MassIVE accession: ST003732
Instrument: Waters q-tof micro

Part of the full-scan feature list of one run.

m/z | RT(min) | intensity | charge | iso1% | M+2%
837.532 | 4.72 | 1.6e3 | - | - | -
920.621 | 4.72 | 1.4e3 | - | - | -
888.578 | 4.72 | 1.6e3 | - | - | -
738.544 | 4.72 | 8.5e3 | 1 | 39 | -
788.530 | 4.72 | 1.7e3 | - | - | -
676.527 | 4.73 | 3.3e3 | 1 | 38 | -
790.532 | 4.73 | 1.5e3 | - | - | -
760.649 | 4.73 | 5.2e3 | - | - | -
817.541 | 4.73 | 1.7e3 | - | - | -
785.579 | 4.73 | 3.0e3 | - | - | -
762.700 | 4.73 | 1.7e3 | - | - | -
770.564 | 4.74 | 6.4e3 | - | - | -
760.362 | 4.74 | 1.9e3 | - | - | -
762.485 | 4.74 | 2.1e3 | - | - | -
762.745 | 4.74 | 1.9e3 | - | - | -
760.393 | 4.75 | 3.0e3 | - | - | -
761.502 | 4.75 | 1.8e3 | - | - | -
802.574 | 4.75 | 1.6e3 | - | - | -
786.510 | 4.75 | 1.4e3 | - | - | -
716.531 | 4.75 | 1.4e3 | - | - | -
735.220 | 4.76 | 1.1e4 | 1 | 17 | -
736.371 | 4.76 | 5.7e3 | - | - | -
735.863 | 4.76 | 3.4e3 | - | - | -
772.526 | 4.76 | 2.6e3 | 1 | 48 | -
735.370 | 4.76 | 2.4e3 | - | - | -
766.547 | 4.76 | 2.1e3 | 2 | 68 | -
735.636 | 4.76 | 4.1e3 | - | - | -
821.614 | 4.76 | 1.5e3 | - | - | -
772.567 | 4.77 | 2.3e3 | - | - | -
719.567 | 4.77 | 2.1e3 | - | - | -
814.613 | 4.77 | 1.5e3 | - | - | -
832.583 | 4.77 | 2.2e3 | - | - | -
109.966 | 4.77 | 1.6e3 | - | - | -
760.123 | 4.77 | 1.4e3 | - | - | -
762.693 | 4.78 | 1.5e3 | - | - | -
761.967 | 4.78 | 1.4e3 | - | - | -
759.555 | 4.78 | 1.4e3 | - | - | -
109.954 | 4.78 | 1.4e3 | - | - | -
760.169 | 4.79 | 2.6e3 | - | - | -
734.494 | 4.79 | 1.8e3 | - | - | -
109.976 | 4.79 | 1.8e3 | - | - | -
109.949 | 4.79 | 1.5e3 | - | - | -
1162.356 | 4.79 | 1.4e3 | 1 | 107 | -
110.055 | 4.79 | 1.4e3 | - | - | -
761.841 | 4.79 | 5.7e3 | 2 | 115 | -
761.330 | 4.79 | 3.4e3 | - | - | -
762.751 | 4.79 | 2.9e3 | - | - | -
780.058 | 4.79 | 1.5e3 | - | - | -
764.313 | 4.79 | 1.5e3 | - | - | -
742.540 | 4.80 | 8.3e3 | 1 | 51 | -
606.555 | 4.80 | 5.4e3 | - | - | -
109.962 | 4.80 | 1.5e3 | - | - | -
1162.860 | 4.80 | 2.0e3 | 2 | 79 | -
760.196 | 4.80 | 1.5e3 | - | - | -
738.547 | 4.81 | 9.4e3 | - | - | -
719.577 | 4.81 | 3.6e3 | - | - | -
681.484 | 4.81 | 2.8e3 | - | - | -
607.392 | 4.81 | 2.6e3 | - | - | -
785.580 | 4.81 | 2.4e3 | - | - | -
765.549 | 4.81 | 1.6e3 | - | - | -
787.667 | 4.81 | 3.4e3 | - | - | -
761.657 | 4.81 | 4.1e3 | - | - | -
787.431 | 4.81 | 2.2e3 | - | - | -
779.559 | 4.81 | 2.0e3 | - | - | -
607.556 | 4.81 | 1.5e3 | - | - | -
680.481 | 4.82 | 5.5e3 | - | - | -
787.510 | 4.82 | 2.3e3 | - | - | -
793.067 | 4.82 | 2.2e3 | - | - | -
730.566 | 4.82 | 1.7e3 | - | - | -
627.525 | 4.82 | 1.4e3 | - | - | -
787.125 | 4.82 | 9.7e3 | - | - | -
787.273 | 4.82 | 6.4e3 | - | - | -
502.501 | 4.82 | 2.4e3 | 1 | 34 | -
1176.364 | 4.82 | 1.7e3 | - | - | -
790.532 | 4.82 | 1.5e3 | - | - | -
730.543 | 4.82 | 2.6e3 | - | - | -
788.756 | 4.82 | 1.7e3 | - | - | -
740.554 | 4.82 | 1.5e3 | - | - | -
708.513 | 4.82 | 1.5e3 | 1 | 54 | -
776.560 | 4.83 | 1.1e4 | 1 | 60 | -
760.648 | 4.83 | 6.4e3 | - | - | -
799.620 | 4.83 | 2.3e3 | - | - | -
800.551 | 4.83 | 1.7e3 | - | - | -
874.633 | 4.83 | 1.4e3 | - | - | -
772.527 | 4.83 | 3.7e3 | 1 | 42 | -
1175.865 | 4.83 | 2.8e3 | - | - | -
560.498 | 4.83 | 1.7e3 | - | - | -
784.642 | 4.83 | 1.6e3 | - | - | -
788.436 | 4.83 | 1.5e3 | - | - | -
631.566 | 4.83 | 5.7e3 | 1 | 52 | 16
891.595 | 4.83 | 2.2e3 | 1 | 65 | -
788.530 | 4.83 | 1.9e3 | - | - | -
825.557 | 4.84 | 3.6e3 | - | - | -
806.576 | 4.84 | 2.7e3 | - | - | -
702.540 | 4.84 | 2.5e3 | 1 | 28 | -
787.750 | 4.84 | 1.7e3 | - | - | -
780.561 | 4.85 | 3.7e3 | 1 | 53 | -
1188.365 | 4.85 | 2.0e3 | 2 | 168 | -
840.578 | 4.86 | 5.4e3 | 1 | 47 | -
754.570 | 4.86 | 4.8e3 | - | - | -
817.590 | 4.86 | 3.1e3 | - | - | -
1189.375 | 4.86 | 2.3e3 | - | - | -
546.526 | 4.86 | 2.2e3 | - | - | -
844.656 | 4.86 | 2.0e3 | - | - | -
1175.360 | 4.86 | 2.0e3 | - | - | -
338.343 | 4.86 | 1.6e3 | - | - | -
826.550 | 4.86 | 1.5e3 | - | - | -
786.665 | 4.86 | 5.5e3 | - | - | -
848.616 | 4.86 | 5.0e3 | 1 | 36 | -
778.570 | 4.86 | 3.5e3 | - | - | -
780.541 | 4.86 | 1.4e3 | - | - | -
798.541 | 4.86 | 7.9e3 | 1 | 44 | 24
668.619 | 4.86 | 4.4e3 | 1 | 45 | -
851.566 | 4.86 | 2.7e3 | - | - | -
838.557 | 4.86 | 2.6e3 | - | - | -
701.529 | 4.86 | 1.8e3 | - | - | -
1189.871 | 4.86 | 1.5e3 | - | - | -
888.650 | 4.87 | 8.2e3 | 1 | 49 | 19
824.555 | 4.87 | 7.3e3 | - | - | -
786.513 | 4.87 | 3.5e3 | - | - | -
876.570 | 4.87 | 2.8e3 | - | - | -
760.507 | 4.87 | 2.5e3 | - | - | -
826.626 | 4.87 | 2.1e3 | - | - | -
850.630 | 4.87 | 1.0e4 | 1 | 62 | 19
846.635 | 4.87 | 3.2e3 | 1 | 77 | -
730.571 | 4.87 | 2.5e3 | - | - | -
844.647 | 4.87 | 2.2e3 | - | - | -
847.624 | 4.87 | 1.5e3 | - | - | -
839.559 | 4.88 | 1.6e3 | - | - | -
773.590 | 4.88 | 7.4e3 | - | - | -
626.517 | 4.88 | 2.5e3 | - | - | -
816.555 | 4.89 | 1.1e4 | 1 | 52 | -
655.552 | 4.89 | 1.9e3 | - | - | -
845.662 | 4.89 | 1.4e3 | - | - | -
787.526 | 4.90 | 1.9e3 | - | - | -
812.515 | 4.90 | 1.6e3 | - | - | -
551.504 | 4.91 | 4.6e3 | 1 | 40 | -
793.545 | 4.91 | 1.8e3 | - | - | -
769.001 | 4.91 | 7.5e3 | - | - | -
837.635 | 4.91 | 1.9e3 | - | - | -
769.217 | 4.91 | 1.5e3 | - | - | -
806.509 | 4.92 | 4.6e3 | 1 | 51 | 21
115.290 | 4.92 | 1.4e3 | - | - | -
784.573 | 4.92 | 1.9e3 | - | - | -
816.566 | 4.93 | 3.5e3 | - | - | -
714.544 | 4.93 | 2.0e3 | - | - | -
811.596 | 4.93 | 1.7e3 | - | - | -
818.589 | 4.94 | 3.7e3 | - | - | -
741.524 | 4.94 | 8.8e3 | 1 | 32 | -
688.527 | 4.94 | 5.8e3 | 1 | 38 | -
754.566 | 4.95 | 2.6e3 | - | - | -
806.602 | 4.95 | 1.4e3 | - | - | -
802.570 | 4.95 | 3.4e3 | 1 | 43 | -
756.493 | 4.95 | 2.0e3 | 1 | 68 | -
840.561 | 4.95 | 1.7e3 | - | - | -
818.606 | 4.96 | 7.8e3 | 1 | 45 | -
728.602 | 4.96 | 3.8e3 | 1 | 47 | 22
784.625 | 4.96 | 3.2e3 | - | - | -
764.546 | 4.96 | 2.5e3 | - | - | -
811.604 | 4.96 | 2.5e3 | - | - | -
803.581 | 4.96 | 2.2e3 | - | - | -
841.575 | 4.96 | 1.7e3 | - | - | -
657.581 | 4.96 | 3.7e3 | - | - | -
710.590 | 4.96 | 2.5e3 | 1 | 53 | -
788.522 | 4.96 | 2.3e3 | - | - | -
824.545 | 4.96 | 1.4e3 | - | - | -
792.603 | 4.97 | 2.3e3 | - | - | -
838.552 | 4.97 | 1.9e3 | - | - | -
917.609 | 4.97 | 1.8e3 | - | - | -
729.553 | 4.97 | 1.6e3 | - | - | -
689.519 | 4.97 | 1.5e3 | - | - | -
876.575 | 4.97 | 1.5e3 | - | - | -
819.635 | 4.97 | 1.4e3 | - | - | -
784.612 | 4.97 | 5.5e3 | 1 | 52 | -
313.274 | 4.97 | 2.8e3 | 1 | 25 | -
782.500 | 4.97 | 2.5e3 | 1 | 51 | -
816.549 | 4.97 | 2.1e3 | - | - | -
756.582 | 4.97 | 2.1e3 | - | - | -
729.562 | 4.97 | 2.0e3 | 1 | 63 | -
844.640 | 4.97 | 1.9e3 | - | - | -
385.273 | 4.97 | 1.5e3 | - | - | -
658.542 | 4.97 | 6.0e3 | 1 | 46 | 17
635.542 | 4.97 | 3.3e3 | - | - | -
814.543 | 4.97 | 2.1e3 | - | - | -
508.282 | 4.97 | 2.0e3 | - | - | -
339.289 | 4.97 | 1.7e3 | - | - | -
914.661 | 4.97 | 1.5e3 | - | - | -
858.600 | 4.98 | 5.1e3 | 1 | 59 | -
684.558 | 4.98 | 4.7e3 | 1 | 47 | -
757.619 | 4.98 | 3.2e3 | - | - | -
392.294 | 4.98 | 2.0e3 | - | - | -
703.573 | 4.98 | 1.7e3 | - | - | -
636.535 | 4.98 | 1.4e3 | - | - | -
537.537 | 4.98 | 3.2e3 | 1 | 39 | -
764.558 | 4.98 | 3.1e3 | - | - | -
738.560 | 4.98 | 2.3e3 | - | - | -
809.649 | 4.98 | 9.0e3 | - | - | -
846.634 | 4.98 | 5.9e3 | 1 | 61 | -
793.586 | 4.98 | 5.3e3 | - | - | -
800.543 | 4.98 | 4.2e3 | - | - | -
